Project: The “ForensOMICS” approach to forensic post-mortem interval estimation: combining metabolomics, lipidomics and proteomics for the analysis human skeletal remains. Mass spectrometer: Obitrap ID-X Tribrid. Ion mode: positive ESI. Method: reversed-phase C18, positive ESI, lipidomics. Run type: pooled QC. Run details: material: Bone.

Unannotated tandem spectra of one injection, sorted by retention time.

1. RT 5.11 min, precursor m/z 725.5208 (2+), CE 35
large, above 50% of base peak:
133.086,173.464,177.112
medium, 10-50%:
173.454,221.138,243.152,341.342,385.368,717.510,725.518

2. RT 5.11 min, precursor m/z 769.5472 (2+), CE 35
large, above 50% of base peak:
133.086,173.462,177.112
medium, 10-50%:
173.453,221.138,265.164,341.341,353.217,769.548,1389.977

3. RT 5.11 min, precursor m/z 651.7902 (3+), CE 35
large, above 50% of base peak:
173.463,177.112,1256.899,1257.901
medium, 10-50%:
199.125,250.669,259.168,265.164,283.175,1195.474

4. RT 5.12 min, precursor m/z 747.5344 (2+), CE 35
large, above 50% of base peak:
133.086,177.112
medium, 10-50%:
173.455,173.464,175.096,199.125,221.138,341.342,739.523,747.534

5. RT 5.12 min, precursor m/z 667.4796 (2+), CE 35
large, above 50% of base peak:
133.086,173.459,177.112
medium, 10-50%:
199.125,221.138,309.191,313.310,353.218,357.337,1141.822

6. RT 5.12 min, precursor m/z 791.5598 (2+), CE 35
large, above 50% of base peak:
133.086
medium, 10-50%:
173.455,173.464,177.112,199.125,221.138
small, below 10%:
265.165,341.342,774.562,783.544

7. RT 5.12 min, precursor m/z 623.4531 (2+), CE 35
large, above 50% of base peak:
133.086,177.112
medium, 10-50%:
117.091,147.362,173.460,221.138,295.227,296.230,828.515,1008.740

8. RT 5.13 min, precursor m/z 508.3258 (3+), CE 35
large, above 50% of base peak:
133.086,173.463,491.430
medium, 10-50%:
147.346,147.356,147.366,173.454,177.112,199.125,221.138

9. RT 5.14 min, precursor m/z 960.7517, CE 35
large, above 50% of base peak:
133.086,178.113,201.876,258.216,399.338,430.817,595.539,639.298,645.474,659.602

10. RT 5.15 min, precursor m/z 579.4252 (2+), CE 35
large, above 50% of base peak:
133.085,173.461
medium, 10-50%:
117.091,177.112,199.125,221.138,283.175,339.410,696.437,1110.643

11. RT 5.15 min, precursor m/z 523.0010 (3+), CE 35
large, above 50% of base peak:
133.086,173.460
medium, 10-50%:
155.099,175.096,177.112,199.125,199.842,221.138,228.499,887.520

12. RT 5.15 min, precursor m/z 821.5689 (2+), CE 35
large, above 50% of base peak:
173.461
medium, 10-50%:
147.348,147.357,147.366,177.112,465.357,493.389,505.352,587.470,814.068

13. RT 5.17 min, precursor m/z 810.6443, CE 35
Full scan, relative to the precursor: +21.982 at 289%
large, above 50% of base peak:
143.869,149.129,184.074,213.088,227.128,245.835,297.267,589.482,649.649,656.169

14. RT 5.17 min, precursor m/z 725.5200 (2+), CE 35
large, above 50% of base peak:
133.086,173.459
medium, 10-50%:
177.112,221.138,265.164,341.341,353.216,385.368
small, below 10%:
175.096,717.506

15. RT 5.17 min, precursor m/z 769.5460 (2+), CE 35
large, above 50% of base peak:
133.086
medium, 10-50%:
147.361,173.456,173.466,177.112,221.138,341.341,761.533,769.548
small, below 10%:
147.350

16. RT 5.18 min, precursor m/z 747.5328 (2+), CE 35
large, above 50% of base peak:
133.086,173.458
medium, 10-50%:
134.089,177.112,221.138,400.295,749.535,824.619
small, below 10%:
343.725,386.371

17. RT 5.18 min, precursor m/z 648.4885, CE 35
large, above 50% of base peak:
89.059,133.086,546.382,613.480,648.490
medium, 10-50%:
79.977,87.941,117.080,222.795,542.590

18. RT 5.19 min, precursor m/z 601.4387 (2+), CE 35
large, above 50% of base peak:
133.086,173.460
medium, 10-50%:
177.112,199.626,221.139,313.308,417.260,924.164,1042.819,1176.447

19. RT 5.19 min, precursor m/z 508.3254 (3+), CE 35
large, above 50% of base peak:
133.086,173.461,491.431
medium, 10-50%:
173.453,177.112,221.138,239.149
small, below 10%:
274.397,415.309,465.885

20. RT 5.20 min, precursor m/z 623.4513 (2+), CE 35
large, above 50% of base peak:
173.460
medium, 10-50%:
133.086,177.111,199.125,221.138,277.216,278.219,295.226
small, below 10%:
265.958,635.385

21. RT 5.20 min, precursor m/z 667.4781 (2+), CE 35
large, above 50% of base peak:
133.086,173.463
medium, 10-50%:
173.454,177.112,221.138,353.915,383.734,732.956,984.633,1211.692

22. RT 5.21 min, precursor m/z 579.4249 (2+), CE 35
large, above 50% of base peak:
133.086,173.463
medium, 10-50%:
177.112,206.741,313.311,368.887,408.056,709.699,830.966
small, below 10%:
167.222

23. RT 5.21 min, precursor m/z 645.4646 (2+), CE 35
large, above 50% of base peak:
173.458
medium, 10-50%:
133.086,177.112,534.627,779.540
small, below 10%:
139.698,150.446,152.181,159.031,354.905

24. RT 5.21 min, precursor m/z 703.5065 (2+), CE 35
large, above 50% of base peak:
133.086,177.112
medium, 10-50%:
134.089,173.459,178.115,221.138,687.513,695.996,705.009,705.512

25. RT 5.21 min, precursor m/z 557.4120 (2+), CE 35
large, above 50% of base peak:
173.459
medium, 10-50%:
133.086,147.344,147.353,147.363,147.374,177.112,221.138,373.061,918.595

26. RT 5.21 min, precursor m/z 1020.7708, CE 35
large, above 50% of base peak:
1020.774
medium, 10-50%:
133.086,161.983,255.934,258.884,266.235,276.227,326.304,448.053,462.701

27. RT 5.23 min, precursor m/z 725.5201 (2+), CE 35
large, above 50% of base peak:
133.086,177.112
medium, 10-50%:
173.454,173.463,199.125,221.138,341.341,725.520,872.540,1125.821

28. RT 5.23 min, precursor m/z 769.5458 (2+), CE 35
large, above 50% of base peak:
133.086,177.112
medium, 10-50%:
173.458,199.125,221.138,341.341,353.217,769.550
small, below 10%:
173.467,265.165

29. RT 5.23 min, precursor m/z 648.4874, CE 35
large, above 50% of base peak:
648.490
medium, 10-50%:
88.084,140.912,419.800,486.193,546.382,613.482

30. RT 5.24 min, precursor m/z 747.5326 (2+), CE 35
large, above 50% of base peak:
133.086,173.462
medium, 10-50%:
177.112,221.138,341.342,1249.146
small, below 10%:
383.537,990.201,1323.566,1475.031

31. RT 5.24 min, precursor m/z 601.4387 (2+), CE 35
large, above 50% of base peak:
133.086,173.464
medium, 10-50%:
117.091,173.454,177.112,195.388,221.138,462.156,703.262,1017.457

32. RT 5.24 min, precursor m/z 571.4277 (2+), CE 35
large, above 50% of base peak:
133.086,173.460
medium, 10-50%:
117.091,177.112,221.138
small, below 10%:
134.089,224.336,248.308,521.296,679.408

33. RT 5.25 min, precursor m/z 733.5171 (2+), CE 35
large, above 50% of base peak:
133.086,173.455,173.465
medium, 10-50%:
177.112,184.073,221.138,268.635,357.336,1072.469,1300.538

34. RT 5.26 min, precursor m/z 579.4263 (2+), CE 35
large, above 50% of base peak:
133.086
medium, 10-50%:
173.463,177.112,199.125,221.138,313.309,450.274,679.412,740.462,784.488

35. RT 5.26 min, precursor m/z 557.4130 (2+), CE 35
large, above 50% of base peak:
133.086,173.456
medium, 10-50%:
117.091,134.089,173.466,177.112,221.138,373.233
small, below 10%:
199.125,541.423

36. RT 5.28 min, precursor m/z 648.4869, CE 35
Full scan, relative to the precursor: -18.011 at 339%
large, above 50% of base peak:
89.059,560.398,648.488
medium, 10-50%:
133.086,241.735,294.732,304.883,386.057,475.254,546.382

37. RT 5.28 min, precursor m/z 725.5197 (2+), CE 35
large, above 50% of base peak:
133.086,173.462
medium, 10-50%:
177.112,199.125,221.138,341.341,717.510
small, below 10%:
243.151,353.217,1213.881

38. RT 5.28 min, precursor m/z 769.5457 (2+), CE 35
large, above 50% of base peak:
133.086,177.112
medium, 10-50%:
147.352,147.362,173.459,221.138,341.341,385.368,761.535,769.545

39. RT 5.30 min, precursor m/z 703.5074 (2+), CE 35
large, above 50% of base peak:
133.086,173.458,177.112
medium, 10-50%:
199.125,221.138,265.165,341.342,385.369,703.503,916.568

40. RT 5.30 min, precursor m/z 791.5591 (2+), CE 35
large, above 50% of base peak:
133.086,173.461
medium, 10-50%:
177.112,221.138,385.368
small, below 10%:
175.096,283.176,327.201,783.048,1169.854

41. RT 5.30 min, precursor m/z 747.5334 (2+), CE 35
large, above 50% of base peak:
133.086,173.463
medium, 10-50%:
173.453,177.112,221.138,341.341,353.217,739.521,747.540,1004.617

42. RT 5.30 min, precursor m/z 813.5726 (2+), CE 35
large, above 50% of base peak:
173.457,177.112,813.577
medium, 10-50%:
147.360,173.466,221.138,309.190,353.216,805.559,1434.012

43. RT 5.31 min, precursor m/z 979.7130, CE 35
large, above 50% of base peak:
558.324
medium, 10-50%:
112.075,277.216,293.211,540.313,562.381,632.497,644.457,778.603,961.709

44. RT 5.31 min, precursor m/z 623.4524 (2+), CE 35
large, above 50% of base peak:
133.086,173.461,177.112
medium, 10-50%:
117.091,221.138,309.191,589.482,964.717,1053.770
small, below 10%:
199.125

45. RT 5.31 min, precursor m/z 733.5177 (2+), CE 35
large, above 50% of base peak:
133.086
medium, 10-50%:
147.355,173.462,177.112,184.073,221.138,243.151,313.309,357.337,1097.790

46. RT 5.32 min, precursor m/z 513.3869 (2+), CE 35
large, above 50% of base peak:
133.086,177.112
medium, 10-50%:
173.455,173.464,199.125,221.138,283.175,327.201,328.205,496.393

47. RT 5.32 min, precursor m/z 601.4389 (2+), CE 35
large, above 50% of base peak:
133.086,173.459,177.112
medium, 10-50%:
134.089,178.115,199.125,221.138,313.310,353.217,965.717

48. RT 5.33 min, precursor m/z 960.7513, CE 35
large, above 50% of base peak:
133.086,179.143,198.118,200.854,232.132,538.111,645.473,647.867,734.425,887.269

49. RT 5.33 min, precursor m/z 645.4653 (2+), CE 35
large, above 50% of base peak:
133.086,173.463,177.112
medium, 10-50%:
173.454,199.125,221.138,243.151,265.164,313.310
small, below 10%:
357.336

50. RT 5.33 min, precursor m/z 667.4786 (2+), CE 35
large, above 50% of base peak:
133.086,173.460
medium, 10-50%:
131.070,147.355,147.364,147.375,175.096,177.112,221.138,313.309

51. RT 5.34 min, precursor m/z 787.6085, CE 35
large, above 50% of base peak:
89.059,108.107,184.073,227.127,270.258,324.729,335.847,414.014,616.687
medium, 10-50%:
122.023

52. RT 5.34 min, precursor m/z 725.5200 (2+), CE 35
large, above 50% of base peak:
133.086,173.462,177.112
medium, 10-50%:
131.070,199.125,221.138,341.341,385.369,725.520,1169.853

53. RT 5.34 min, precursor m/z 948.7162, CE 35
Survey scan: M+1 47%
large, above 50% of base peak:
133.086
medium, 10-50%:
161.094,177.112,215.795,307.182,341.341,388.429,599.219,825.689,932.690

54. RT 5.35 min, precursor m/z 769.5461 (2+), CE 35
large, above 50% of base peak:
133.086
medium, 10-50%:
173.459,177.112,199.125,221.138,341.341,761.534,1048.641,1212.869
small, below 10%:
1004.619

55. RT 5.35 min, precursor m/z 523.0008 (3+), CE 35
large, above 50% of base peak:
133.086,173.456,177.112
medium, 10-50%:
147.357,147.367,155.098,173.465,199.125,221.138,283.175

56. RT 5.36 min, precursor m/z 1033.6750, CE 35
large, above 50% of base peak:
133.086,159.092,475.405,521.409,624.559,684.471,702.485,948.570,1005.684
medium, 10-50%:
201.126

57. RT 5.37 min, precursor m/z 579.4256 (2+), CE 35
large, above 50% of base peak:
133.086
medium, 10-50%:
117.091,173.457,173.466,177.112,221.138,229.651,243.151,313.309,965.712

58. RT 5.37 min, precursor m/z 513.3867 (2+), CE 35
large, above 50% of base peak:
133.086
medium, 10-50%:
173.454,173.464,177.112,221.138,327.201,328.205,384.236,426.798,496.393

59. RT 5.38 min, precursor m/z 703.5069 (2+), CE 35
large, above 50% of base peak:
133.086,173.460,177.112,184.073
medium, 10-50%:
185.077,221.138,341.342
small, below 10%:
186.077,695.496,916.559

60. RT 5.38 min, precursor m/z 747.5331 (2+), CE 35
large, above 50% of base peak:
133.086,177.112
medium, 10-50%:
147.359,173.463,199.125,221.138,341.341,503.420,739.021,739.527

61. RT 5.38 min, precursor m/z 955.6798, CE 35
large, above 50% of base peak:
955.680
small, below 10%:
97.036,136.882,147.127,191.057,200.964,215.926,303.197,867.588

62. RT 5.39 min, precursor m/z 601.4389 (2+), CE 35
large, above 50% of base peak:
133.086
medium, 10-50%:
117.091,173.455,173.465,177.112,221.138,243.150,313.310,593.427
small, below 10%:
697.443

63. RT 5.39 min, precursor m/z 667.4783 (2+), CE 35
large, above 50% of base peak:
133.086,173.455,173.464,339.289,533.420
medium, 10-50%:
177.112,335.258,599.502,617.511,1034.856

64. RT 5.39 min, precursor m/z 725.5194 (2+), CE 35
large, above 50% of base peak:
133.086,173.457,177.112
medium, 10-50%:
173.467,221.138,265.164,341.341,385.368,1124.818,1169.853

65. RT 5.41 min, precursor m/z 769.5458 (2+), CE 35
large, above 50% of base peak:
133.086,177.112
medium, 10-50%:
147.350,147.361,173.461,199.125,221.138,341.342,543.413,656.496

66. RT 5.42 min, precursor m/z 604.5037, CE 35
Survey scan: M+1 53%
large, above 50% of base peak:
604.504
small, below 10%:
95.085,544.472,568.483,586.494

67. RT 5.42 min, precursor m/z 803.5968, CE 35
large, above 50% of base peak:
803.598
medium, 10-50%:
184.073
small, below 10%:
151.978,157.889,160.961,162.909,168.024,443.889,455.994,527.482

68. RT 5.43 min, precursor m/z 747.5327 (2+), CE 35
large, above 50% of base peak:
133.086,173.459
medium, 10-50%:
177.112,221.138,245.186,309.190,341.341,503.420,739.024,1212.877

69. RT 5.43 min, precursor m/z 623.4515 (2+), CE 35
large, above 50% of base peak:
133.086,177.112
medium, 10-50%:
117.091,173.455,173.465,199.125,221.138,313.310,589.481,828.517

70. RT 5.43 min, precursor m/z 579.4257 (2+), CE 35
large, above 50% of base peak:
133.086,173.461
medium, 10-50%:
177.112,199.125,221.138,679.413
small, below 10%:
221.640,313.310,696.438,724.442

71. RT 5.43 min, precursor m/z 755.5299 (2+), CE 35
large, above 50% of base peak:
133.086,173.456,173.466,177.112
medium, 10-50%:
221.138,393.603,547.470,748.019,1049.649,1050.095

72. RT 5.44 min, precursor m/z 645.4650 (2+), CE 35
large, above 50% of base peak:
133.086
medium, 10-50%:
117.091,134.089,147.349,147.358,147.369,173.457,173.466,177.112,221.137

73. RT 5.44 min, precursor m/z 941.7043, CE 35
large, above 50% of base peak:
941.701
small, below 10%:
114.076,131.940,164.884,183.019,220.226,297.848,356.318,381.741

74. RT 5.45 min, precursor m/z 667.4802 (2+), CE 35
large, above 50% of base peak:
133.086
medium, 10-50%:
147.354,155.099,173.457,177.112,199.125,221.138,313.310,339.289,533.419

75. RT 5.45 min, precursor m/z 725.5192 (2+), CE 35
large, above 50% of base peak:
133.086
medium, 10-50%:
173.463,177.112,199.125,221.138,341.341,717.508
small, below 10%:
173.454,309.190,916.563

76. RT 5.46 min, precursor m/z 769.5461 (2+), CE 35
large, above 50% of base peak:
133.086,173.457,177.112
medium, 10-50%:
173.467,221.138,341.342,385.368,543.412,656.496,761.535

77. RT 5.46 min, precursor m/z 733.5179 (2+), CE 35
large, above 50% of base peak:
133.086,173.459
medium, 10-50%:
177.112,221.139,313.310
small, below 10%:
134.089,199.125,309.191,353.216,677.190

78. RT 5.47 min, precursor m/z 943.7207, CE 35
large, above 50% of base peak:
943.712
medium, 10-50%:
242.259,254.236,348.771,360.912,365.967,426.921,440.441,447.933,504.098

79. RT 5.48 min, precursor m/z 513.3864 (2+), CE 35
large, above 50% of base peak:
133.086,177.112
medium, 10-50%:
147.358,147.369,173.454,173.464,199.125,221.138,327.201,328.204

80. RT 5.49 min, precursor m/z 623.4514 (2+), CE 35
large, above 50% of base peak:
133.086,173.460
medium, 10-50%:
177.112,221.138,357.337,385.635,589.476,740.465,1037.891,1053.767

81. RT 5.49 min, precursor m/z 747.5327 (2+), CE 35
large, above 50% of base peak:
133.086,173.459
medium, 10-50%:
177.112,221.138,245.186,341.341,739.523,961.600
small, below 10%:
1169.844,1257.904

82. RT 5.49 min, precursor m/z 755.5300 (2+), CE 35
large, above 50% of base peak:
133.086,173.455,173.464
medium, 10-50%:
177.112,221.139,360.487,880.455,991.248,1052.657,1185.845

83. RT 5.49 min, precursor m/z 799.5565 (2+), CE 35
large, above 50% of base peak:
133.086,173.460,799.565
medium, 10-50%:
177.112,221.138
small, below 10%:
164.223,355.687,441.265,587.578,791.545

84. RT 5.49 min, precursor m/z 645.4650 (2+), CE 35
large, above 50% of base peak:
133.086,173.460
medium, 10-50%:
147.341,147.351,147.361,147.371,177.112,199.125,221.138,384.874

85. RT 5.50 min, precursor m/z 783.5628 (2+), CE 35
large, above 50% of base peak:
173.457,783.572
medium, 10-50%:
133.086,173.466,177.111,438.415,608.556,730.570,1521.057,1522.036

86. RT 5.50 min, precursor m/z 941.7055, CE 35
large, above 50% of base peak:
941.700
small, below 10%:
236.214,243.789,282.966,291.999,318.769,323.003,349.240,519.366,531.045

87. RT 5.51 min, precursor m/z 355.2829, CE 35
large, above 50% of base peak:
355.282
medium, 10-50%:
98.127,264.876,278.248

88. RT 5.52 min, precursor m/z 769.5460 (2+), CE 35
large, above 50% of base peak:
133.086,177.112
medium, 10-50%:
173.456,173.465,199.125,221.138,341.341,353.215,385.368,1344.937

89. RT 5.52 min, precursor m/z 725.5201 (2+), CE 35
large, above 50% of base peak:
133.086
medium, 10-50%:
147.359,173.455,173.465,177.112,199.125,221.138,341.341,725.521,1168.843

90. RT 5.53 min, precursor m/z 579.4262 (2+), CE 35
large, above 50% of base peak:
133.086
medium, 10-50%:
117.091,173.454,173.464,177.112,199.125,221.138,279.231,313.309
small, below 10%:
357.336

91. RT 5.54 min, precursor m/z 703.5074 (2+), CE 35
large, above 50% of base peak:
133.086,173.460
medium, 10-50%:
177.112,184.073,221.138,341.341
small, below 10%:
385.368,695.495,703.497,1124.830

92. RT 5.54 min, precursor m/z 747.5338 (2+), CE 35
large, above 50% of base peak:
133.086,173.463,177.112
medium, 10-50%:
173.454,199.125,221.138,353.217,385.368,747.528,1168.851

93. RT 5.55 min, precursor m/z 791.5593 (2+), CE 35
large, above 50% of base peak:
133.086
medium, 10-50%:
173.454,173.463,177.112,221.138,243.152,245.186,341.341,353.216,783.542

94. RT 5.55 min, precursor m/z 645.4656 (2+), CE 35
large, above 50% of base peak:
133.086
medium, 10-50%:
117.091,173.455,173.465,177.112,221.138,313.310,784.487
small, below 10%:
175.096,460.284

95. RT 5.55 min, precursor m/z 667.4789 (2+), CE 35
large, above 50% of base peak:
133.086
medium, 10-50%:
173.457,177.112,199.125,221.138,339.289,493.388,533.420,599.503,659.466

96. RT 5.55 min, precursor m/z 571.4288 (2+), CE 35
large, above 50% of base peak:
133.086,177.112
medium, 10-50%:
117.091,147.362,173.457,199.125,221.138,372.231,428.262,554.434

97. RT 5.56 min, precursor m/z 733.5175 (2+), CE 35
large, above 50% of base peak:
133.086,173.456,177.112
medium, 10-50%:
173.466,221.138,221.318,243.151,265.164,313.309,944.914

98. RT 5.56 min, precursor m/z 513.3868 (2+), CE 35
large, above 50% of base peak:
133.086
medium, 10-50%:
147.356,173.464,177.112,199.125,221.138,327.201,328.204,496.393,591.359

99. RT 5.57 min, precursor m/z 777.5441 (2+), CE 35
large, above 50% of base peak:
133.086,177.112
medium, 10-50%:
173.457,173.467,199.125,221.138,313.310,353.218,357.336,769.531

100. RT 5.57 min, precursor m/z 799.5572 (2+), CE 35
large, above 50% of base peak:
133.086,173.458,177.112,799.565
medium, 10-50%:
221.138,283.175,309.190,313.310,353.217,357.336

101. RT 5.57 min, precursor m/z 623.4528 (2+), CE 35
large, above 50% of base peak:
133.086,589.482
medium, 10-50%:
117.090,134.089,147.356,173.459,177.112,221.138,279.231,313.308

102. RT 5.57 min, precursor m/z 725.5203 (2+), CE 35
large, above 50% of base peak:
133.086
medium, 10-50%:
173.454,173.463,177.112,221.138,341.342,385.368,916.568
small, below 10%:
199.125,265.165

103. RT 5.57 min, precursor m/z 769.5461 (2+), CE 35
large, above 50% of base peak:
133.086
medium, 10-50%:
173.458,177.112,221.138,761.535,769.555
small, below 10%:
173.467,341.340,353.217,385.367

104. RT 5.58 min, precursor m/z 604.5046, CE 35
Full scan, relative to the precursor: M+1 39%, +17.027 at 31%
large, above 50% of base peak:
604.504
small, below 10%:
95.085,148.981,177.127,207.101,544.472,586.493

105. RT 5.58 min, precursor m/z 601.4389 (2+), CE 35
large, above 50% of base peak:
133.086,173.459,177.112
medium, 10-50%:
117.091,134.089,221.138,877.665,965.724
small, below 10%:
199.125,313.311

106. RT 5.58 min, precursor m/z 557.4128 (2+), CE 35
large, above 50% of base peak:
133.086,173.461
medium, 10-50%:
117.091,177.112,199.626,221.138,221.640,358.339,636.385,877.662

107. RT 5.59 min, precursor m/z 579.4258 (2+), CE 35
large, above 50% of base peak:
133.086,177.112
medium, 10-50%:
173.455,173.465,199.125,221.138,221.641,571.411,696.434,1122.678

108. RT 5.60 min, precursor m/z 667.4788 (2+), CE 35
large, above 50% of base peak:
133.086,177.112
medium, 10-50%:
173.455,173.464,199.125,221.138,313.310,493.390,617.512,659.470

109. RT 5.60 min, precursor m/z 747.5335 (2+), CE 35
large, above 50% of base peak:
133.086,173.459
medium, 10-50%:
134.089,177.112,221.138,342.345,740.025,749.039,749.539,1170.852

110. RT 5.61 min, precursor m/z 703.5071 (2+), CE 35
large, above 50% of base peak:
133.086,173.457
medium, 10-50%:
173.466,177.112,199.125,221.138,604.765,686.512,725.733,874.828

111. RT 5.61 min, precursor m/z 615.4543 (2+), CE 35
large, above 50% of base peak:
133.086,173.455,173.465
medium, 10-50%:
177.112,221.138,253.707,309.906,321.753,341.339,600.662

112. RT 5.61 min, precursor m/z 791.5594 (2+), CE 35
large, above 50% of base peak:
133.086,173.458
medium, 10-50%:
177.112,221.138,265.164,608.459,774.563,1306.670,1331.954,1572.944

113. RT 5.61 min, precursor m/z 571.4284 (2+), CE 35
large, above 50% of base peak:
133.086,173.455
medium, 10-50%:
173.465,177.112,199.126,221.138,272.986,293.655,833.689,952.644

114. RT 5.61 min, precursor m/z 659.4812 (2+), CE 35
large, above 50% of base peak:
133.086,173.464
medium, 10-50%:
147.343,147.353,147.363,147.372,173.454,177.112,292.369,1125.826

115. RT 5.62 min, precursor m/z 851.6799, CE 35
large, above 50% of base peak:
89.059,133.086,170.117,364.685,367.282,383.913,418.432,506.384,508.400,749.447

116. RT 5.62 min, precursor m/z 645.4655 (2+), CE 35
large, above 50% of base peak:
133.086,177.112
medium, 10-50%:
117.091,134.089,147.359,173.460,178.115,199.125,221.138,313.310

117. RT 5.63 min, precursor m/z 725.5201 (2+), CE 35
large, above 50% of base peak:
133.086,173.459
medium, 10-50%:
177.112,221.138,1234.057,1245.524
small, below 10%:
148.063,207.640,309.191,840.349

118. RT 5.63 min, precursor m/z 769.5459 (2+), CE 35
large, above 50% of base peak:
173.459
medium, 10-50%:
133.086,177.112
small, below 10%:
186.657,206.261,238.503,244.641,579.959,1166.177,1306.186
